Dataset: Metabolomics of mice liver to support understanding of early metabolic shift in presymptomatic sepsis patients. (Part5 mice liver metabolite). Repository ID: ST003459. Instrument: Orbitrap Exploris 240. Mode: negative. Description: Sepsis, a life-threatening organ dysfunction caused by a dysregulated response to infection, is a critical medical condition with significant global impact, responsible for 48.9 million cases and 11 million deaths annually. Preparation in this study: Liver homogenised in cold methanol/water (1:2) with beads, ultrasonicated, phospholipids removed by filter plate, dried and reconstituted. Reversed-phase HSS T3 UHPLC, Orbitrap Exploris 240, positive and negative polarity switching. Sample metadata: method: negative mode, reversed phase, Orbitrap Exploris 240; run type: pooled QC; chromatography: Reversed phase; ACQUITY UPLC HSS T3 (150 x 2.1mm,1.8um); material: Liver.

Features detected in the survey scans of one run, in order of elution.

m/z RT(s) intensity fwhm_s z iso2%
392.945 230 3.9e4 5 - -
332.968 230 3.8e4 4 - -
321.015 230 3.6e4 4 - -
213.873 234 9.8e4 10 - -
197.808 234 7.5e4 7 - -
226.901 234 6.8e4 84 - -
220.909 234 6.5e4 91 - -
210.879 234 5.6e4 11 - -
309.856 234 4.5e4 91 - -
285.853 234 3.6e4 9 - -
179.936 235 1.4e5 103 - -
656.715 236 1.1e5 22 1 16
498.785 236 5.3e4 81 - -
263.866 236 4.0e4 96 - -
482.790 236 3.9e4 76 - -
230.115 237 3.5e4 5 - -
129.936 238 1.6e5 9 - -
153.913 238 1.5e5 91 - -
100.934 238 1.5e5 8 - -
293.885 238 1.1e5 9 - -
102.934 238 8.8e4 40 - -
252.916 238 8.4e4 65 - -
144.923 238 7.0e4 81 - -
242.887 238 5.6e4 69 - -
85.947 238 5.0e4 12 - -
237.930 238 4.2e4 36 - -
155.910 238 5.3e4 97 - -
145.941 238 4.5e4 17 - -
116.929 239 2.4e5 20 - -
163.941 239 2.0e5 120 - -
133.907 239 1.2e5 47 - -
169.907 239 6.6e4 100 - -
117.936 239 4.1e4 105 - -
348.859 240 1.9e5 120 - -
320.864 241 3.7e4 17 - -
286.081 241 2.6e5 5 1 9
426.230 241 2.5e5 4 1 -
275.044 241 2.2e5 4 - -
353.060 241 1.8e5 5 1 -
276.052 241 1.6e5 4 - -
494.218 241 1.6e5 4 - -
241.083 241 1.4e5 4 - -
331.078 241 1.3e5 4 1 -
444.011 241 1.3e5 4 1 -
399.065 241 1.1e5 5 - -
606.945 241 1.0e5 5 1 -
294.088 241 8.8e4 4 - -
265.015 241 7.7e4 4 - -
277.041 241 7.6e4 5 - -
343.031 241 6.7e4 4 - -
370.195 241 6.4e4 2 - -
448.212 241 6.4e4 4 - -
432.011 241 6.2e4 5 - -
283.077 241 5.8e4 4 - -
231.054 241 5.7e4 4 - -
336.235 241 5.5e4 4 - -
298.050 241 5.5e4 5 - -
213.918 241 5.5e4 5 - -
403.008 241 5.4e4 4 - -
278.049 241 4.2e4 4 - -
302.063 241 4.1e4 4 - -
268.020 241 4.1e4 4 - -
344.038 241 3.8e4 4 - -
300.992 241 3.5e4 4 - -
284.066 242 1.4e5 4 - -
379.218 242 1.1e5 4 - -
187.109 242 9.9e4 6 - -
425.224 242 6.1e4 3 - -
267.012 242 5.2e4 4 - -
493.211 242 4.9e4 3 - -
266.023 242 4.7e4 4 - -
511.793 246 1.3e5 92 - -
656.715 246 9.1e4 7 - -
494.790 246 7.6e4 128 - -
248.904 247 8.4e4 7 - -
293.885 247 7.6e4 7 - -
157.863 247 3.8e4 6 - -
303.913 248 8.1e4 7 - -
233.931 249 1.5e5 113 - -
122.894 249 4.6e4 84 - -
304.869 249 2.2e5 105 1 -
143.935 249 1.7e5 20 - -
101.941 249 1.7e5 98 - -
274.859 249 7.7e4 120 - -
203.889 249 3.7e4 8 - -
596.882 250 1.3e5 6 1 -
166.051 250 8.8e4 9 - -
158.908 250 7.2e4 17 - -
213.918 250 6.7e4 7 - -
349.868 251 1.1e5 8 1 -
103.920 251 8.3e4 10 - -
681.971 251 8.3e4 4 1 -
257.957 251 6.5e4 5 - -
464.063 251 5.8e4 4 - -
507.037 251 5.2e4 4 - -
292.000 251 5.0e4 5 - -
370.161 251 4.9e4 4 - -
319.036 251 4.8e4 4 - -
246.056 251 4.7e4 5 - -
373.076 251 4.4e4 4 - -
542.080 251 4.0e4 4 - -
256.031 251 3.9e4 4 - -
314.114 251 3.6e4 3 - -
428.086 252 2.6e5 4 1 -
342.997 252 2.4e5 7 - -
284.025 252 2.4e5 4 1 9
433.948 252 2.3e5 5 1 6
445.188 252 2.2e5 3 1 -
350.070 252 1.9e5 4 1 30
358.103 252 1.8e5 4 1 -
220.991 252 1.8e5 4 - -
273.015 252 1.2e5 4 - -
421.948 252 9.9e4 5 - -
559.181 252 9.9e4 3 1 -
255.960 252 9.3e4 5 - -
287.987 252 8.9e4 5 - -
344.006 252 7.8e4 3 - -
392.945 252 7.7e4 5 - -
333.976 252 7.7e4 5 - -
377.151 252 7.6e4 4 - -
219.983 252 7.2e4 4 - -
404.109 252 7.1e4 4 - -
288.995 252 7.0e4 3 - -
222.988 252 6.9e4 3 - -
377.089 252 6.1e4 4 - -
293.008 252 5.8e4 4 - -
248.023 252 5.7e4 4 - -
87.925 252 5.7e4 7 - -
89.941 252 5.7e4 5 - -
387.943 252 5.5e4 5 - -
299.007 252 5.1e4 5 - -
317.021 252 5.0e4 5 - -
538.876 252 4.8e4 5 - -
229.025 252 4.8e4 4 - -
278.966 252 4.7e4 5 - -
256.948 252 4.7e4 5 - -
608.121 252 4.6e4 3 - -
274.023 252 4.3e4 5 - -
396.076 252 4.1e4 3 - -
363.107 252 4.1e4 4 - -
130.087 252 3.9e4 5 - -
314.093 252 3.7e4 3 - -
321.015 252 2.1e5 5 1 -
266.978 252 8.6e4 5 - -
254.952 252 7.8e4 7 - -
403.087 252 6.1e4 3 - -
232.029 252 5.7e4 5 - -
306.080 252 5.4e4 4 - -
146.931 252 5.2e4 44 - -
423.949 252 3.9e4 5 - -
230.012 252 3.8e4 4 - -
126.881 253 2.3e5 8 - -
128.878 253 1.5e5 7 - -
389.003 253 1.2e5 7 - -
219.081 253 9.2e4 4 - -
317.998 253 7.3e4 4 - -
332.968 253 7.0e4 7 - -
92.920 253 5.4e4 8 - -
303.972 253 4.2e4 5 - -
290.929 253 3.9e4 5 - -
567.878 253 3.6e4 7 - -
136.910 254 2.2e5 10 - -
160.893 254 9.9e4 135 - -
153.900 254 7.0e4 8 - -
307.969 254 6.1e4 4 - -
235.076 254 5.4e4 4 - -
343.946 254 3.9e4 4 - -
170.871 254 2.0e5 7 - -
180.900 254 1.9e5 98 - -
162.893 254 1.4e5 135 - -
172.868 254 1.2e5 17 - -
326.830 254 1.0e5 5 - -
159.894 254 7.8e4 135 - -
156.895 254 7.7e4 135 - -
248.887 254 7.2e4 8 - -
138.907 254 7.1e4 8 - -
189.858 254 6.9e4 6 - -
197.890 254 6.7e4 10 - -
182.897 254 6.3e4 36 - -
164.895 254 5.9e4 135 - -
193.877 254 5.8e4 8 - -
149.887 254 5.5e4 7 - -
210.885 254 4.9e4 22 - -
168.836 254 4.4e4 3 - -
163.929 254 4.2e4 8 - -
207.919 254 4.0e4 19 - -
352.013 255 6.3e4 4 - -
190.888 255 5.3e4 37 - -
234.928 256 8.5e4 6 - -
362.042 256 6.2e4 3 - -
341.984 256 4.3e4 3 - -
239.903 257 1.6e5 135 - -
130.051 257 1.1e5 4 - -
274.973 257 1.1e5 3 - -
234.956 257 9.5e4 3 - -
257.914 257 9.0e4 17 - -
380.886 257 8.7e4 4 - -
279.954 257 7.9e4 3 - -
264.945 257 6.8e4 4 - -
426.892 257 4.2e4 3 - -
302.943 257 4.2e4 3 - -
325.959 257 4.0e4 3 - -
88.040 257 3.9e4 4 - -
224.927 257 3.7e4 4 - -
378.098 258 7.2e4 3 - -
286.189 258 2.4e5 4 1 -
229.874 258 2.1e5 11 - -
256.955 258 1.1e5 17 - -
117.019 258 9.4e4 4 - -
231.871 258 7.2e4 11 - -
123.902 261 1.4e5 11 - -
163.847 261 1.4e5 5 - -
161.850 261 1.3e5 5 - -
221.842 261 1.3e5 10 - -
238.875 261 1.2e5 6 - -
209.834 261 1.2e5 5 - -
219.863 261 1.2e5 6 - -
293.885 261 9.5e4 10 - -
187.873 261 9.0e4 6 - -
197.808 261 7.5e4 6 - -
303.913 261 7.3e4 11 - -
189.870 261 6.8e4 8 - -
213.873 261 6.6e4 6 - -
255.822 261 6.0e4 8 - -
228.846 261 6.0e4 7 - -
265.890 261 6.0e4 6 - -
283.856 261 5.9e4 7 - -
195.811 261 5.4e4 6 - -
252.916 261 5.2e4 11 - -
165.844 261 5.1e4 5 - -
240.872 261 4.6e4 6 - -
242.887 261 4.6e4 6 - -
656.715 261 4.3e4 6 1 -
220.909 261 4.3e4 13 - -
230.843 261 4.2e4 7 - -
265.851 261 4.0e4 10 - -
226.901 261 4.0e4 11 - -
123.878 261 5.1e4 7 - -
155.874 262 2.3e5 11 - -
219.845 262 1.8e5 10 - -
170.871 262 1.7e5 12 - -
157.872 262 1.5e5 6 - -
183.848 262 1.2e5 13 - -
136.863 262 1.1e5 11 - -
326.830 262 1.0e5 13 1 34
257.819 262 6.3e4 8 - -
453.786 262 5.1e4 6 - -
159.869 262 3.9e4 12 - -
197.890 263 6.2e4 7 - -
137.036 263 4.8e4 4 - -
210.885 263 4.3e4 10 - -
218.067 263 7.7e4 3 - -
362.042 264 1.1e5 3 - -
352.013 264 8.9e4 3 - -
341.984 264 8.6e4 4 - -
339.838 264 8.3e4 15 - -
187.109 264 7.4e4 3 - -
262.087 264 6.3e4 3 - -
317.044 264 6.3e4 3 - -
343.981 264 6.2e4 3 - -
244.130 264 6.1e4 4 - -
307.015 264 5.3e4 2 - -
319.045 264 5.0e4 4 - -
328.946 264 3.7e4 3 - -
325.997 265 2.4e5 3 1 11
267.099 265 1.7e5 3 - -
315.968 265 1.6e5 3 - -
305.939 265 1.5e5 3 - -
461.065 265 9.8e4 3 - -
307.936 265 9.7e4 3 - -
483.928 265 9.4e4 3 1 -
425.922 265 7.0e4 3 - -
314.960 265 6.1e4 3 - -
370.994 265 6.1e4 3 - -
334.005 265 4.3e4 3 - -
392.977 265 3.7e4 4 - -
367.000 265 3.5e4 3 - -
336.168 266 1.2e5 3 - -
360.965 266 5.9e4 4 - -
350.937 266 5.4e4 4 - -
340.908 266 4.1e4 4 - -
352.934 266 3.6e4 4 - -
126.881 266 2.1e5 12 - -
128.878 266 1.5e5 12 - -
238.858 266 8.2e4 5 - -
163.929 266 3.7e4 15 - -
205.065 267 1.8e5 3 - -
172.868 267 1.2e5 12 - -
187.861 267 9.7e4 5 - -
248.887 267 7.3e4 11 - -
170.833 267 7.1e4 11 - -
153.900 267 6.0e4 11 - -
231.099 267 5.8e4 4 - -
197.808 267 5.6e4 4 - -
213.088 267 3.7e4 4 - -
219.081 268 2.5e5 4 - -
207.837 268 2.3e5 4 - -
197.902 268 2.3e5 4 - -
205.840 268 2.1e5 4 - -
219.845 268 1.8e5 4 - -
221.843 268 1.2e5 4 - -
123.902 268 9.7e4 4 - -
163.847 268 9.6e4 4 - -
161.850 268 9.1e4 4 - -
199.899 268 7.5e4 4 - -
238.875 268 6.9e4 4 - -
209.834 268 6.7e4 4 - -
223.902 268 6.6e4 4 - -
303.913 268 6.4e4 4 - -
187.873 268 6.2e4 3 - -
364.003 268 6.0e4 3 - -
257.819 268 6.0e4 4 - -
255.822 268 6.0e4 4 - -
148.879 268 6.0e4 4 - -
133.907 268 5.7e4 4 - -
267.146 268 4.3e4 3 - -
265.851 268 4.3e4 4 - -
91.912 268 4.2e4 4 - -
212.882 268 4.0e4 10 - -
246.965 268 3.8e4 4 - -
308.162 268 2.3e5 3 - -
136.910 268 2.0e5 13 - -
180.973 268 1.0e5 44 - -
293.885 268 7.1e4 4 - -
182.897 268 7.1e4 13 - -
129.867 268 6.9e4 3 - -
211.918 268 6.7e4 4 - -
153.913 268 6.5e4 4 - -
248.904 268 5.7e4 5 - -
177.957 268 5.6e4 6 - -
283.103 268 5.4e4 2 - -
656.715 268 5.3e4 4 - -
252.916 268 4.8e4 3 - -
98.907 268 3.6e4 11 - -
258.182 270 3.9e4 3 - -
232.931 271 2.0e5 3 1 -
633.127 271 1.9e5 3 1 -
664.057 271 1.8e5 2 - -
188.941 271 1.5e5 3 1 -
343.995 271 1.3e5 5 1 -
111.009 271 1.2e5 3 - -
68.017 271 9.6e4 2 - -
229.937 271 8.7e4 4 - -
764.989 271 7.9e4 3 1 78
175.942 271 7.7e4 3 - -
649.094 271 7.5e4 3 - -
185.947 271 7.4e4 3 - -
157.931 271 7.2e4 3 - -
665.564 271 7.1e4 2 - -
687.047 271 6.1e4 3 - -
299.919 271 6.1e4 5 - -
143.952 271 6.0e4 3 - -
133.014 271 5.8e4 2 - -
68.129 271 5.5e4 2 - -
332.146 271 4.8e4 2 - -
663.067 271 4.7e4 3 - -
186.934 271 4.3e4 3 - -
141.936 271 3.9e4 3 - -
205.035 271 3.9e4 3 - -
189.940 271 3.7e4 5 - -
260.125 271 7.9e4 3 - -
247.962 272 2.0e5 3 - -
237.934 272 1.9e5 3 - -
227.905 272 1.1e5 4 - -
375.182 272 9.8e4 2 - -
229.902 272 7.2e4 3 - -
219.009 272 6.4e4 3 - -
239.931 272 6.4e4 3 - -
203.973 272 3.9e4 3 - -
126.881 273 1.3e5 3 - -
439.107 273 4.1e4 3 - -
248.925 273 2.0e5 4 - -
521.284 273 1.0e5 3 - -
320.092 273 3.9e4 3 - -
108.020 274 2.0e5 3 - -
315.204 274 1.7e5 3 - -
313.959 274 1.7e5 3 - -
239.903 274 1.5e5 4 - -
286.928 274 1.4e5 3 - -
276.899 274 1.3e5 3 - -
152.023 274 8.8e4 3 - -
278.896 274 8.2e4 3 - -
337.960 274 7.1e4 3 - -
250.951 274 5.9e4 3 - -
303.930 274 5.7e4 3 - -
442.887 274 5.4e4 3 - -
364.981 274 5.4e4 3 - -
396.881 274 5.3e4 3 - -
288.925 274 5.0e4 3 - -
318.938 274 4.9e4 3 - -
341.954 274 4.7e4 3 - -
295.949 274 4.3e4 3 - -
414.892 274 3.9e4 3 - -
214.022 274 3.7e4 3 - -
217.866 275 2.1e5 4 - -
227.894 275 1.9e5 4 - -
127.870 275 1.8e5 4 - -
395.205 275 1.7e5 3 - -
137.899 275 1.5e5 4 - -
250.922 275 1.4e5 4 - -
